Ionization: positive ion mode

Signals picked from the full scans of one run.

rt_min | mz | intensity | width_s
17.42 | 551.518 | 4.6e1 | 7
17.42 | 518.456 | 2.7e1 | 8
17.42 | 129.988 | 2.0e1 | 11
17.42 | 355.283 | 1.8e1 | 3
17.43 | 536.509 | 4.9e1 | 19
17.43 | 671.625 | 3.0e1 | 3
17.43 | 503.425 | 1.8e1 | 5
17.43 | 336.306 | 1.6e1 | 5
17.44 | 649.625 | 5.5e1 | 5
17.44 | 614.550 | 5.4e1 | 7
17.44 | 645.604 | 5.3e1 | 6
17.44 | 657.594 | 4.7e1 | 3
17.44 | 510.494 | 4.2e1 | 4
17.44 | 708.720 | 3.4e1 | 5
17.44 | 731.669 | 3.0e1 | 5
17.44 | 265.963 | 2.3e1 | 4
17.44 | 339.343 | 2.0e1 | 4
17.45 | 647.610 | 5.6e1 | 8
17.45 | 661.623 | 5.5e1 | 13
17.45 | 102.128 | 3.6e1 | 6
17.45 | 520.476 | 3.2e1 | 4
17.45 | 745.603 | 3.2e1 | 5
17.45 | 691.673 | 3.1e1 | 5
17.45 | 335.273 | 1.6e1 | 3
17.45 | 574.522 | 5.3e1 | 18
17.45 | 401.288 | 3.2e1 | 4
17.45 | 684.198 | 2.9e1 | 9
17.46 | 588.541 | 5.7e1 | 7
17.46 | 600.534 | 4.7e1 | 4
17.46 | 699.609 | 3.1e1 | 4
17.46 | 445.322 | 3.0e1 | 8
17.46 | 545.474 | 2.6e1 | 7
17.46 | 542.438 | 1.9e1 | 5
17.46 | 371.273 | 1.6e1 | 5
17.46 | 699.234 | 1.6e1 | 6
17.46 | 776.582 | 1.5e1 | 5
17.47 | 694.659 | 5.1e1 | 3
17.47 | 524.507 | 4.8e1 | 13
17.47 | 522.492 | 4.5e1 | 8
17.47 | 537.504 | 4.1e1 | 14
17.47 | 547.483 | 3.8e1 | 6
17.47 | 559.494 | 3.3e1 | 5
17.47 | 626.640 | 3.0e1 | 4
17.47 | 483.461 | 1.2e1 | 4
17.48 | 623.611 | 5.7e1 | 6
17.48 | 496.474 | 3.6e1 | 4
17.49 | 820.573 | 5.4e1 | 3
17.49 | 680.679 | 4.8e1 | 4
17.49 | 670.613 | 4.6e1 | 3
17.49 | 509.485 | 2.4e1 | 4
17.49 | 749.688 | 2.3e1 | 3
17.49 | 424.367 | 2.0e1 | 9
17.49 | 540.417 | 1.9e1 | 4
17.50 | 406.320 | 2.5e1 | 4
17.50 | 715.656 | 2.4e1 | 6
17.50 | 717.714 | 2.0e1 | 3
17.50 | 532.484 | 2.0e1 | 5
17.50 | 391.281 | 1.9e1 | 4
17.50 | 366.314 | 1.5e1 | 6
17.50 | 718.673 | 4.8e1 | 5
17.50 | 702.681 | 4.0e1 | 7
17.50 | 533.474 | 3.6e1 | 7
17.50 | 487.365 | 2.9e1 | 6
17.50 | 505.447 | 2.7e1 | 4
17.50 | 429.310 | 2.4e1 | 5
17.50 | 504.439 | 1.7e1 | 4
17.50 | 327.254 | 1.2e1 | 4
17.51 | 688.648 | 5.2e1 | 6
17.51 | 413.273 | 3.9e1 | 8
17.51 | 512.510 | 3.8e1 | 8
17.51 | 539.523 | 3.6e1 | 6
17.51 | 736.706 | 2.8e1 | 3
17.51 | 521.480 | 2.7e1 | 5
17.52 | 728.635 | 4.6e1 | 6
17.52 | 523.495 | 3.7e1 | 16
17.52 | 331.209 | 2.4e1 | 5
17.52 | 528.538 | 2.4e1 | 4
17.52 | 667.688 | 2.3e1 | 3
17.53 | 642.574 | 5.0e1 | 7
17.54 | 581.571 | 5.7e1 | 7
17.54 | 549.508 | 4.2e1 | 11
17.54 | 217.107 | 3.5e1 | 7
17.54 | 498.496 | 2.7e1 | 4
17.55 | 675.629 | 5.3e1 | 4
17.55 | 553.528 | 5.2e1 | 3
17.55 | 586.514 | 4.9e1 | 6
17.55 | 565.545 | 4.8e1 | 4
17.55 | 671.611 | 3.7e1 | 7
17.55 | 573.508 | 3.5e1 | 3
17.55 | 559.492 | 3.2e1 | 5
17.55 | 707.488 | 2.2e1 | 3
17.56 | 524.516 | 4.9e1 | 4
17.56 | 598.516 | 3.4e1 | 5
17.56 | 545.475 | 3.3e1 | 4
17.56 | 694.488 | 3.0e1 | 7
17.56 | 541.543 | 2.7e1 | 7
17.56 | 717.570 | 2.6e1 | 4
17.56 | 518.455 | 2.5e1 | 6
17.56 | 707.695 | 2.3e1 | 5
17.56 | 371.271 | 2.0e1 | 3
17.56 | 493.439 | 2.0e1 | 4
17.56 | 410.346 | 1.6e1 | 9
17.56 | 331.203 | 1.3e1 | 6
17.56 | 561.505 | 4.1e1 | 3
17.57 | 628.559 | 4.7e1 | 4
17.57 | 732.702 | 3.8e1 | 5
17.57 | 685.443 | 3.7e1 | 10
17.57 | 557.457 | 3.5e1 | 3
17.57 | 505.438 | 2.5e1 | 4
17.57 | 569.580 | 2.5e1 | 3
17.58 | 706.682 | 4.7e1 | 4
17.58 | 357.256 | 4.1e1 | 13
17.58 | 401.281 | 3.9e1 | 8
17.58 | 597.596 | 3.7e1 | 6
17.58 | 584.589 | 3.7e1 | 5
17.58 | 167.151 | 3.1e1 | 2
17.58 | 406.324 | 2.5e1 | 4
17.58 | 786.748 | 1.3e1 | 5
17.59 | 688.664 | 5.5e1 | 3
17.59 | 145.985 | 4.5e1 | 12
17.59 | 313.234 | 3.9e1 | 4
17.59 | 612.529 | 3.8e1 | 6
17.59 | 556.562 | 3.0e1 | 7
17.59 | 130.161 | 1.4e1 | 3
17.60 | 129.988 | 3.0e1 | 17
17.60 | 542.559 | 2.7e1 | 5
17.60 | 341.269 | 2.1e1 | 10
17.60 | 733.732 | 1.9e1 | 5
17.61 | 696.659 | 4.7e1 | 7
17.61 | 158.966 | 4.2e1 | 9
17.61 | 141.138 | 3.4e1 | 4
17.61 | 385.297 | 3.1e1 | 6
17.61 | 768.695 | 2.2e1 | 4
17.61 | 512.406 | 1.7e1 | 4
17.61 | 500.520 | 1.3e1 | 3
17.61 | 573.495 | 4.6e1 | 9
17.61 | 507.458 | 2.6e1 | 4
17.61 | 358.258 | 1.3e1 | 5
17.61 | 696.748 | 1.3e1 | 5
17.62 | 751.520 | 5.3e1 | 5
17.63 | 673.617 | 4.8e1 | 6
17.63 | 430.908 | 3.2e1 | 7
17.63 | 506.464 | 2.8e1 | 7
17.63 | 366.320 | 2.7e1 | 3
17.63 | 752.702 | 2.5e1 | 4
17.64 | 714.660 | 4.2e1 | 4
17.64 | 712.664 | 3.0e1 | 5
17.64 | 760.685 | 3.0e1 | 4
17.64 | 557.452 | 2.9e1 | 5
17.64 | 413.271 | 2.9e1 | 3
17.64 | 494.461 | 2.5e1 | 7
17.64 | 469.927 | 2.4e1 | 5
17.65 | 663.461 | 3.5e1 | 4
17.65 | 519.457 | 2.3e1 | 5
17.65 | 424.368 | 1.9e1 | 5
17.66 | 722.690 | 5.2e1 | 4
17.66 | 560.497 | 4.6e1 | 10
17.66 | 708.513 | 4.6e1 | 4
17.66 | 684.627 | 4.4e1 | 5
17.66 | 683.617 | 3.8e1 | 9
17.66 | 532.482 | 2.5e1 | 5
17.66 | 752.534 | 2.4e1 | 4
17.66 | 102.087 | 1.7e1 | 5
17.67 | 659.611 | 5.5e1 | 18
17.67 | 601.536 | 4.8e1 | 4
17.67 | 526.518 | 4.6e1 | 3
17.67 | 706.698 | 4.1e1 | 7
17.67 | 611.524 | 2.9e1 | 4
17.67 | 429.316 | 2.9e1 | 4
17.67 | 579.557 | 5.6e1 | 6
17.67 | 629.571 | 4.9e1 | 8
17.67 | 572.493 | 4.5e1 | 6
17.67 | 553.535 | 4.4e1 | 5
17.67 | 585.493 | 3.7e1 | 3
17.67 | 716.704 | 3.6e1 | 5
17.67 | 401.287 | 3.0e1 | 8
17.68 | 694.507 | 4.9e1 | 4
17.68 | 661.632 | 4.4e1 | 5
17.68 | 533.468 | 3.5e1 | 6
17.68 | 519.447 | 3.3e1 | 5
17.68 | 726.661 | 3.2e1 | 6
17.68 | 385.289 | 2.8e1 | 9
17.68 | 707.492 | 2.2e1 | 6
17.69 | 657.597 | 5.0e1 | 6
17.69 | 567.546 | 4.9e1 | 4
17.69 | 522.492 | 3.7e1 | 5
17.69 | 621.422 | 2.1e1 | 4
17.69 | 331.202 | 1.5e1 | 4
17.70 | 560.511 | 4.5e1 | 5
17.70 | 429.328 | 3.0e1 | 5
17.70 | 313.229 | 2.5e1 | 6
17.70 | 752.694 | 2.0e1 | 3
17.70 | 515.411 | 1.9e1 | 4
17.71 | 637.619 | 5.6e1 | 3
17.71 | 617.575 | 5.2e1 | 6
17.71 | 597.485 | 2.4e1 | 2
17.71 | 468.430 | 2.3e1 | 7
17.72 | 655.583 | 5.3e1 | 5
17.72 | 718.691 | 3.9e1 | 4
17.72 | 497.476 | 2.1e1 | 7
17.72 | 394.345 | 1.6e1 | 5
17.72 | 766.722 | 1.4e1 | 4
17.72 | 628.568 | 5.4e1 | 6
17.72 | 522.500 | 4.8e1 | 4
17.72 | 561.501 | 4.7e1 | 9
17.72 | 543.448 | 2.5e1 | 10
17.72 | 509.482 | 2.5e1 | 4
17.72 | 165.111 | 1.4e1 | 6
17.72 | 454.353 | 1.3e1 | 3
17.73 | 643.576 | 5.1e1 | 11
17.73 | 586.532 | 4.2e1 | 5
17.73 | 547.480 | 4.2e1 | 7
17.73 | 535.482 | 3.7e1 | 3
17.73 | 559.483 | 3.4e1 | 10
17.73 | 467.414 | 2.0e1 | 5
17.73 | 339.350 | 1.8e1 | 7
17.73 | 516.434 | 1.7e1 | 4
17.73 | 102.126 | 1.1e1 | 4
17.74 | 581.565 | 5.7e1 | 10
17.74 | 601.529 | 5.1e1 | 5
17.74 | 536.504 | 4.9e1 | 5
17.74 | 706.686 | 4.3e1 | 4
17.74 | 357.258 | 3.4e1 | 5
17.74 | 528.405 | 3.1e1 | 4
17.74 | 313.236 | 2.8e1 | 5
17.74 | 438.383 | 2.8e1 | 3
17.74 | 598.608 | 2.7e1 | 5
17.74 | 714.567 | 2.4e1 | 6
17.75 | 686.648 | 5.5e1 | 6
17.75 | 567.559 | 5.3e1 | 4
17.75 | 546.495 | 4.5e1 | 10
17.75 | 520.474 | 3.7e1 | 4
17.75 | 523.501 | 3.6e1 | 4
17.75 | 217.106 | 3.0e1 | 5
17.75 | 498.486 | 2.4e1 | 4
17.76 | 589.536 | 5.5e1 | 13
17.76 | 600.538 | 5.5e1 | 6
17.76 | 657.590 | 5.2e1 | 7
17.76 | 549.502 | 5.0e1 | 8
17.76 | 539.531 | 3.4e1 | 4
17.76 | 724.673 | 2.7e1 | 4
17.76 | 752.681 | 2.1e1 | 3
17.76 | 424.366 | 1.9e1 | 4
17.77 | 535.493 | 3.8e1 | 5
17.77 | 612.517 | 3.3e1 | 5
17.77 | 681.698 | 2.4e1 | 2
17.77 | 505.447 | 2.3e1 | 3
17.77 | 447.350 | 1.9e1 | 3
17.78 | 512.513 | 4.1e1 | 7
17.78 | 506.456 | 3.1e1 | 9
17.78 | 611.514 | 2.3e1 | 4
17.78 | 698.639 | 3.3e1 | 6
17.78 | 746.570 | 2.8e1 | 4
17.79 | 679.637 | 4.7e1 | 4
17.80 | 528.840 | 5.2e1 | 2
17.82 | 100.112 | 5.3e1 | 3
17.82 | 107.962 | 4.7e1 | 2
17.82 | 272.882 | 4.6e1 | 5
17.83 | 138.977 | 5.4e1 | 3
17.83 | 178.993 | 4.1e1 | 4
17.83 | 420.788 | 3.2e1 | 3
17.83 | 112.965 | 5.4e1 | 3
17.83 | 158.001 | 5.3e1 | 5
17.83 | 147.968 | 3.9e1 | 3
17.83 | 508.711 | 1.9e1 | 3
17.84 | 130.007 | 2.5e1 | 4
17.84 | 108.963 | 2.2e1 | 5
17.85 | 126.966 | 3.1e1 | 11
17.85 | 199.985 | 3.1e1 | 4
17.86 | 217.858 | 2.8e1 | 4
17.86 | 214.899 | 1.9e1 | 3
17.87 | 259.886 | 4.8e1 | 6
17.87 | 396.737 | 3.7e1 | 3
17.88 | 397.740 | 2.9e1 | 5
17.88 | 389.801 | 9.1e0 | 3
17.89 | 353.837 | 5.6e1 | 3
17.90 | 175.950 | 2.4e1 | 4
17.90 | 203.967 | 1.9e1 | 3
17.92 | 223.992 | 2.7e1 | 5
17.92 | 109.022 | 1.6e1 | 7
17.92 | 320.882 | 1.5e1 | 4
17.93 | 156.968 | 4.5e1 | 4
17.93 | 184.976 | 3.7e1 | 8
17.93 | 140.958 | 3.7e1 | 5
17.93 | 127.965 | 1.7e1 | 7
17.94 | 111.518 | 1.7e1 | 8
17.94 | 492.712 | 1.2e1 | 6
17.94 | 185.918 | 9.1e0 | 4
17.94 | 422.801 | 9.1e0 | 3
17.94 | 105.961 | 9.1e0 | 4
17.94 | 299.900 | 3.8e1 | 4
17.94 | 131.971 | 2.7e1 | 7
17.94 | 151.955 | 1.5e1 | 6
17.94 | 108.967 | 1.0e1 | 6
17.94 | 273.911 | 8.5e0 | 4
17.94 | 231.889 | 7.8e0 | 5
17.95 | 144.981 | 3.3e1 | 8
17.95 | 421.804 | 2.0e1 | 6
17.95 | 291.871 | 1.6e1 | 3
17.95 | 180.988 | 1.6e1 | 6
17.95 | 103.962 | 1.3e1 | 5
17.95 | 136.459 | 1.2e1 | 10
17.95 | 340.798 | 9.1e0 | 3
17.95 | 134.468 | 6.1e0 | 5
17.96 | 110.520 | 3.4e1 | 16
17.96 | 256.893 | 3.0e1 | 10
17.96 | 406.781 | 2.3e1 | 6
17.96 | 418.794 | 1.0e1 | 5
17.97 | 146.973 | 2.4e1 | 10
17.97 | 127.455 | 2.3e1 | 9
17.97 | 449.792 | 1.7e1 | 3
17.97 | 330.794 | 1.2e1 | 5
17.97 | 103.957 | 7.1e0 | 7
17.98 | 137.964 | 1.5e1 | 2
17.98 | 208.416 | 1.1e1 | 5
17.99 | 299.904 | 3.9e1 | 3
17.99 | 117.968 | 1.4e1 | 4
17.99 | 407.780 | 1.0e1 | 4
17.99 | 156.971 | 5.1e1 | 4
17.99 | 512.812 | 3.9e1 | 5
17.99 | 262.857 | 2.7e1 | 7
17.99 | 172.954 | 1.7e1 | 6
17.99 | 148.467 | 1.3e1 | 6
18.01 | 480.719 | 2.6e1 | 6
18.01 | 102.014 | 2.1e1 | 9
18.01 | 125.468 | 1.1e1 | 9
18.01 | 122.965 | 8.7e0 | 10
18.01 | 113.905 | 6.1e0 | 3
18.02 | 169.981 | 5.4e1 | 5
18.02 | 256.887 | 3.2e1 | 11
18.02 | 137.987 | 2.0e1 | 3
18.02 | 163.990 | 8.1e0 | 5
18.03 | 304.894 | 4.2e1 | 10
18.03 | 136.463 | 1.5e1 | 5
18.03 | 261.880 | 1.5e1 | 6
18.03 | 155.971 | 1.2e1 | 3
18.04 | 131.932 | 1.9e1 | 4
18.04 | 525.712 | 1.8e1 | 5
18.04 | 355.294 | 8.1e0 | 7
18.04 | 102.086 | 6.1e0 | 4
18.05 | 304.890 | 4.2e1 | 8
18.05 | 642.621 | 7.1e0 | 4
18.05 | 230.886 | 1.9e1 | 5
18.06 | 235.876 | 1.0e1 | 5
18.06 | 148.974 | 8.1e0 | 7
18.07 | 260.876 | 2.5e1 | 3
18.07 | 276.903 | 2.3e1 | 6
18.07 | 137.970 | 1.1e1 | 3
18.08 | 241.884 | 4.2e1 | 9
18.08 | 406.791 | 2.1e1 | 3
18.08 | 127.964 | 1.2e1 | 3
18.09 | 201.001 | 1.8e1 | 4
18.09 | 332.794 | 8.1e0 | 7
18.10 | 247.864 | 2.1e1 | 5
18.10 | 597.643 | 1.6e1 | 3
18.10 | 309.864 | 6.1e0 | 6
18.10 | 512.830 | 2.3e1 | 5
18.10 | 169.975 | 2.3e1 | 5
18.10 | 158.004 | 2.0e1 | 12
18.10 | 238.372 | 1.6e1 | 12
18.10 | 451.792 | 1.1e1 | 4
18.11 | 288.891 | 1.3e1 | 5
18.12 | 244.867 | 2.9e1 | 6
18.13 | 183.988 | 1.8e1 | 6
18.13 | 165.451 | 8.1e0 | 5
18.14 | 263.866 | 3.7e1 | 6
18.14 | 361.795 | 1.2e1 | 9
18.14 | 714.579 | 6.1e0 | 4
18.15 | 143.960 | 4.2e1 | 5
18.15 | 361.804 | 2.3e1 | 4
18.15 | 112.018 | 1.7e1 | 8
18.15 | 108.962 | 1.2e1 | 5
18.15 | 410.763 | 8.1e0 | 4
18.16 | 140.955 | 1.8e1 | 5
18.16 | 131.935 | 1.7e1 | 5
18.16 | 105.963 | 1.1e1 | 10
18.16 | 270.884 | 9.1e0 | 5
18.18 | 581.643 | 1.1e1 | 5
18.19 | 145.928 | 2.6e1 | 6
18.19 | 217.858 | 1.5e1 | 6
18.20 | 318.792 | 3.8e1 | 17
18.20 | 136.457 | 8.1e0 | 5
18.20 | 153.952 | 7.1e0 | 8
18.21 | 509.715 | 2.1e1 | 6
18.21 | 103.955 | 6.1e0 | 4
18.21 | 130.004 | 6.1e0 | 6
18.21 | 127.453 | 5.1e0 | 5
18.21 | 115.967 | 3.8e1 | 18
18.21 | 293.843 | 9.1e0 | 4
18.22 | 276.892 | 2.5e1 | 2
18.22 | 101.964 | 8.8e0 | 3
18.22 | 137.985 | 6.6e0 | 5
18.22 | 116.974 | 6.1e0 | 4
18.23 | 131.973 | 1.5e1 | 9
18.23 | 138.984 | 1.1e1 | 5
18.24 | 145.955 | 2.9e1 | 4
18.24 | 361.796 | 1.1e1 | 4
18.24 | 299.902 | 7.4e0 | 4
18.25 | 201.008 | 8.1e0 | 4
18.26 | 264.871 | 1.6e1 | 5
